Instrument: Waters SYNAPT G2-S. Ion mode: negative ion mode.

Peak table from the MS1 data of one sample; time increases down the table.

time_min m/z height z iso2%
8.87 264.162 4.3e2 - -
8.88 815.387 4.9e2 - -
8.90 492.347 1.2e3 - -
8.90 597.300 2.7e2 - -
8.94 399.186 7.4e2 - -
8.94 367.245 5.5e2 - -
8.95 249.150 1.3e3 - -
8.95 571.291 1.2e3 1 -
8.95 269.213 4.7e2 - -
8.97 433.237 2.0e3 1 -
8.97 348.999 2.8e2 - -
9.00 347.187 4.2e2 - -
9.00 400.189 3.2e2 - -
9.02 610.375 1.3e3 - -
9.03 325.112 1.3e3 1 -
9.03 298.247 3.9e2 - -
9.05 313.112 1.9e3 1 -
9.08 425.165 4.5e2 - -
9.10 297.244 1.1e3 - -
9.12 359.188 6.5e2 - -
9.12 397.170 6.0e2 - -
9.14 369.145 2.5e3 1 -
9.14 269.212 5.1e2 - -
9.14 309.145 3.9e2 - -
9.14 401.084 3.0e2 - -
9.15 313.112 2.5e3 - -
9.15 361.204 6.2e2 - -
9.15 351.129 5.1e2 - -
9.15 251.129 3.6e2 - -
9.15 810.401 2.5e2 - -
9.18 385.120 4.9e2 - -
9.20 401.143 1.2e3 - -
9.20 271.228 7.1e2 - -
9.20 489.243 5.6e2 - -
9.22 384.194 4.5e2 - -
9.23 508.342 4.3e3 - -
9.23 429.285 3.9e2 - -
9.25 339.129 4.4e2 - -
9.25 188.986 4.1e2 - -
9.27 597.306 3.9e2 - -
9.27 530.069 3.0e2 - -
9.30 339.127 3.9e3 1 -
9.32 265.109 3.3e2 - -
9.34 118.924 8.3e2 - -
9.34 333.170 2.8e2 - -
9.36 342.145 3.7e2 - -
9.36 158.082 3.5e2 - -
9.38 429.163 1.9e3 - -
9.38 425.165 1.2e3 - -
9.38 489.237 5.6e2 - -
9.38 443.302 3.2e2 - -
9.40 772.534 3.8e2 - -
9.42 271.228 3.4e3 - -
9.42 325.133 2.1e3 - -
9.42 451.202 2.0e3 - -
9.42 421.226 6.2e2 - -
9.42 437.225 4.2e2 1 -
9.42 321.212 2.6e2 - -
9.43 427.181 2.0e3 1 -
9.43 488.241 1.8e3 - -
9.43 509.220 1.3e3 - -
9.43 299.259 1.2e3 - -
9.43 525.194 5.8e2 - -
9.43 100.933 5.2e2 - -
9.43 498.931 3.6e2 - -
9.45 437.220 4.4e2 1 -
9.45 554.387 4.2e2 - -
9.45 269.046 3.2e2 - -
9.47 248.962 4.7e2 - -
9.47 172.098 3.5e2 - -
9.47 337.039 2.9e2 - -
9.47 157.011 2.5e2 - -
9.48 403.159 4.0e3 - -
9.48 772.531 6.1e2 - -
9.48 397.169 6.0e2 - -
9.48 431.155 3.5e2 - -
9.50 178.051 7.6e2 - -
9.50 184.098 4.1e2 - -
9.50 495.317 3.1e2 - -
9.50 299.095 2.5e2 - -
9.52 452.204 5.6e2 1 -
9.52 489.243 4.3e2 - -
9.52 473.184 4.3e2 - -
9.52 313.112 2.8e2 - -
9.55 253.218 2.1e3 - -
9.55 351.149 1.8e3 - -
9.55 200.986 1.0e3 - -
9.55 381.138 7.7e2 - -
9.55 321.206 5.9e2 - -
9.57 248.961 4.6e2 - -
9.57 587.165 3.8e2 - -
9.57 773.532 2.7e2 - -
9.58 377.164 2.6e3 - -
9.58 407.153 1.4e3 - -
9.58 551.249 9.7e2 1 -
9.58 241.218 5.4e2 - -
9.58 251.131 3.9e2 - -
9.58 438.957 2.7e2 - -
9.58 489.230 2.5e2 - -
9.60 347.187 5.7e2 1 -
9.60 191.020 2.5e2 - -
9.60 337.207 2.5e2 - -
9.60 465.304 2.5e2 - -
9.62 280.976 3.9e2 - -
9.62 381.194 3.0e2 - -
9.62 264.934 2.5e2 - -
9.63 297.244 9.0e2 - -
9.63 165.979 6.6e2 - -
9.63 397.170 4.4e2 - -
9.63 510.222 4.3e2 - -
9.63 822.567 2.7e2 - -
9.65 349.003 4.9e2 - -
9.65 377.273 4.7e2 - -
9.65 273.077 3.8e2 - -
9.65 557.008 3.3e2 - -
9.65 257.048 2.9e2 - -
9.67 379.269 4.4e2 1 -
9.67 435.253 3.5e2 1 -
9.67 525.036 2.8e2 - -
9.69 595.291 1.2e3 - -
9.69 339.149 1.2e3 - -
9.69 369.139 7.3e2 - -
9.69 429.196 4.8e2 - -
9.69 344.153 4.7e2 - -
9.70 369.174 1.4e3 1 -
9.70 457.319 9.2e2 - -
9.70 585.369 2.7e2 - -
9.73 365.164 6.1e2 - -
9.73 405.176 4.7e2 - -
9.73 283.265 2.9e2 - -
9.75 153.019 6.2e2 - -
9.75 214.966 4.0e2 - -
9.77 285.117 9.9e2 - -
9.77 339.203 3.1e2 - -
9.77 471.333 2.8e2 - -
9.77 267.233 2.8e2 - -
9.77 279.126 2.8e2 - -
9.78 415.226 3.1e2 - -
9.78 316.949 3.1e2 - -
9.78 256.848 3.0e2 - -
9.80 395.153 3.9e2 - -
9.80 378.010 3.4e2 - -
9.82 194.906 1.0e3 - -
9.82 263.060 4.7e2 - -
9.82 339.129 3.8e2 - -
9.82 465.307 3.5e2 - -
9.82 271.065 3.0e2 - -
9.82 434.190 2.6e2 - -
9.83 280.973 5.8e2 - -
9.83 596.293 4.3e2 - -
9.85 431.194 1.4e3 1 -
9.85 552.053 3.1e2 - -
9.87 112.985 7.8e2 - -
9.87 485.349 7.2e2 - -
9.87 244.976 4.3e2 - -
9.87 860.582 4.1e2 - -
9.87 188.987 3.2e2 - -
9.89 567.024 5.4e2 - -
9.89 357.165 5.2e2 - -
9.89 861.586 4.0e2 - -
9.89 357.155 3.9e2 - -
9.89 299.096 2.5e2 - -
9.91 531.064 4.2e2 - -
9.91 265.905 3.6e2 - -
9.91 114.934 3.4e2 - -
9.91 353.036 3.4e2 - -
9.93 530.071 1.2e3 1 -
9.93 256.845 4.3e2 - -
9.93 572.293 3.7e2 - -
9.95 299.259 7.1e2 - -
9.95 283.111 5.6e2 - -
9.95 339.199 4.8e2 - -
9.95 248.961 3.2e2 - -
9.95 251.132 3.2e2 - -
9.95 541.032 2.8e2 - -
9.97 353.165 3.8e3 1 -
9.97 383.155 1.8e3 - -
9.97 323.221 1.5e3 - -
9.97 483.279 6.0e2 - -
9.97 311.169 4.7e2 - -
9.97 193.087 3.9e2 - -
9.97 491.361 3.3e2 - -
9.98 437.223 6.5e2 - -
9.98 860.590 4.3e2 - -
9.98 200.996 3.4e2 - -
10.00 499.365 1.3e3 - -
10.00 409.170 1.1e3 - -
10.00 117.928 8.7e2 - -
10.00 349.237 6.8e2 - -
10.00 525.037 3.0e2 - -
10.00 393.174 2.8e2 - -
10.02 379.180 2.5e3 1 -
10.03 216.854 1.8e3 - -
10.03 353.033 4.6e2 - -
10.03 186.930 2.5e2 - -
10.05 353.143 1.1e3 1 -
10.05 238.836 7.2e2 - -
10.05 435.207 4.3e2 - -
10.05 270.933 2.8e2 - -
10.05 861.592 2.6e2 - -
